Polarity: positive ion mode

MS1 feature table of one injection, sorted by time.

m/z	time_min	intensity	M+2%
143.071	2.34	2.2e4	-
188.318	2.34	2.1e4	-
132.079	2.34	2.0e4	-
117.056	2.34	1.9e4	-
115.053	2.34	1.7e4	-
227.078	2.34	1.6e4	-
130.064	2.34	1.4e4	-
142.065	2.34	1.1e4	-
243.044	2.34	1.1e4	-
306.038	2.34	1.1e4	-
373.001	2.34	1.0e4	-
447.134	2.34	8.1e3	-
302.079	2.34	8.0e3	-
284.071	2.34	7.6e3	-
145.083	2.34	7.1e3	-
243.685	2.34	4.6e3	-
160.076	2.34	4.6e3	-
273.071	2.34	4.4e3	-
341.012	2.34	3.7e3	-
442.989	2.34	3.7e3	-
193.520	2.34	3.7e3	-
311.031	2.34	3.5e3	-
590.652	2.34	3.4e3	-
443.244	2.34	3.3e3	-
467.256	2.34	3.0e3	-
375.034	2.34	2.8e3	-
91.054	2.34	2.8e3	-
249.062	2.34	2.5e3	-
365.181	2.35	1.5e4	-
261.143	2.35	5.5e3	-
548.773	2.35	1.4e4	-
348.175	2.35	5.0e3	-
378.834	2.35	4.8e3	-
414.905	2.35	3.2e3	-
474.755	2.35	2.6e3	-
318.165	2.35	2.6e3	-
426.736	2.36	5.0e3	-
567.747	2.36	3.8e3	-
376.170	2.37	5.3e3	-
734.300	2.38	2.1e4	11
386.628	2.38	1.6e4	-
405.602	2.38	3.7e3	-
378.639	2.38	2.8e3	-
367.654	2.38	2.5e3	-
633.335	2.38	1.4e4	-
441.331	2.38	1.0e4	-
221.169	2.38	6.0e3	-
645.982	2.38	4.2e3	-
145.001	2.38	3.2e3	-
475.253	2.39	1.7e4	-
475.503	2.39	1.5e4	-
658.838	2.39	5.0e3	-
484.990	2.39	4.9e3	-
484.741	2.39	4.6e3	-
476.004	2.39	3.8e3	-
718.042	2.39	3.1e3	-
360.854	2.39	3.0e3	-
682.038	2.39	2.5e3	-
281.113	2.39	2.0e4	-
332.180	2.39	3.6e3	-
532.780	2.39	2.7e3	-
139.018	2.40	1.4e4	-
236.070	2.40	4.0e3	-
692.043	2.40	3.8e3	-
437.258	2.40	2.9e3	-
443.488	2.40	2.7e3	-
442.726	2.41	3.7e3	-
354.182	2.41	3.6e3	-
443.238	2.41	3.4e3	-
354.383	2.41	2.7e3	-
195.962	2.41	2.7e3	-
590.983	2.41	2.6e3	-
197.172	2.41	1.1e4	-
590.303	2.41	3.3e3	-
522.781	2.41	2.6e3	-
276.181	2.42	3.6e3	-
261.143	2.42	1.6e4	-
392.715	2.42	2.6e3	-
390.185	2.43	6.5e3	-
279.092	2.43	6.3e3	-
718.306	2.43	4.8e3	-
384.771	2.43	4.2e3	-
362.190	2.43	8.0e3	-
462.236	2.43	7.4e3	-
547.620	2.43	5.8e3	-
378.631	2.43	4.5e3	-
231.169	2.43	3.2e3	-
615.643	2.43	3.1e3	-
283.175	2.44	1.1e4	-
461.985	2.44	7.0e3	-
475.914	2.44	2.6e3	-
255.945	2.44	1.9e4	-
271.913	2.44	3.5e3	-
420.538	2.44	3.0e3	-
316.212	2.46	2.1e4	-
609.325	2.46	4.0e3	-
282.903	2.46	3.3e3	-
406.553	2.46	4.2e3	-
218.974	2.46	2.8e3	-
201.111	2.46	2.5e3	-
346.231	2.47	4.5e3	-
547.950	2.48	9.3e3	-
328.700	2.48	3.8e3	-
236.073	2.48	3.8e3	-
560.603	2.48	2.5e3	-
301.119	2.48	1.1e4	6
470.722	2.48	6.2e3	-
333.877	2.48	3.2e3	-
500.313	2.49	2.6e3	-
384.770	2.50	1.2e4	-
265.153	2.50	2.5e3	-
268.656	2.51	8.3e3	-
382.160	2.51	2.7e3	-
195.962	2.51	2.5e3	-
438.915	2.51	3.4e3	-
88.953	2.52	1.6e4	-
188.919	2.52	9.0e3	-
88.022	2.52	6.2e3	-
120.080	2.52	4.8e3	-
100.111	2.52	3.0e3	-
361.869	2.52	2.5e3	-
269.126	2.52	4.1e3	-
344.180	2.52	3.9e3	-
424.247	2.52	3.4e3	-
585.375	2.53	8.9e3	-
540.779	2.53	6.7e3	-
540.528	2.53	6.0e3	-
432.824	2.53	4.2e3	-
293.192	2.53	3.1e3	-
362.757	2.53	2.7e3	-
295.128	2.54	5.8e3	-
245.914	2.54	2.6e3	-
130.158	2.55	3.8e3	-
282.903	2.55	3.1e3	-
344.227	2.56	1.1e4	-
327.201	2.56	1.5e4	-
396.175	2.56	5.8e3	-
145.001	2.56	3.2e3	-
585.297	2.57	4.5e3	-
585.046	2.57	3.4e3	-
600.312	2.57	2.5e3	-
272.933	2.57	8.5e3	-
198.938	2.57	4.3e3	-
600.114	2.57	2.8e3	-
147.090	2.58	4.8e3	-
186.034	2.58	2.8e3	-
165.046	2.58	4.1e3	-
372.220	2.58	2.8e3	-
358.197	2.59	1.6e4	-
564.318	2.60	3.5e3	-
627.997	2.60	3.9e3	-
627.827	2.60	3.4e3	-
578.179	2.61	1.9e4	-
924.877	2.61	1.6e4	-
660.489	2.61	1.6e4	-
924.479	2.61	1.6e4	-
578.555	2.61	1.5e4	-
770.404	2.61	1.5e4	-
925.080	2.61	1.2e4	-
578.053	2.61	7.8e3	-
925.278	2.61	7.0e3	-
932.267	2.61	6.7e3	-
776.891	2.61	6.2e3	-
924.277	2.61	5.8e3	-
932.469	2.61	5.7e3	-
578.804	2.61	4.9e3	-
932.069	2.61	4.8e3	-
932.667	2.61	4.6e3	-
679.498	2.61	4.4e3	-
679.642	2.61	3.4e3	-
931.864	2.61	2.7e3	-
828.252	2.61	2.5e3	-
578.929	2.61	2.5e3	-
924.678	2.61	2.0e4	-
661.204	2.61	1.8e4	-
770.397	2.61	1.3e4	-
679.069	2.61	1.0e4	-
661.344	2.61	9.7e3	-
792.077	2.61	9.2e3	-
679.212	2.61	8.9e3	-
777.057	2.61	7.4e3	-
679.355	2.61	7.3e3	-
671.068	2.61	7.3e3	-
791.908	2.61	7.3e3	-
782.573	2.61	7.0e3	-
678.923	2.61	7.0e3	-
792.411	2.61	6.4e3	-
671.208	2.61	5.9e3	-
642.769	2.61	5.3e3	-
782.407	2.61	5.0e3	-
782.907	2.61	4.5e3	-
594.437	2.61	4.3e3	-
594.311	2.61	4.3e3	-
587.186	2.61	3.9e3	-
709.938	2.61	3.6e3	-
671.352	2.61	3.6e3	-
666.340	2.61	3.6e3	-
562.294	2.61	3.6e3	-
587.308	2.61	3.5e3	-
950.487	2.61	3.4e3	-
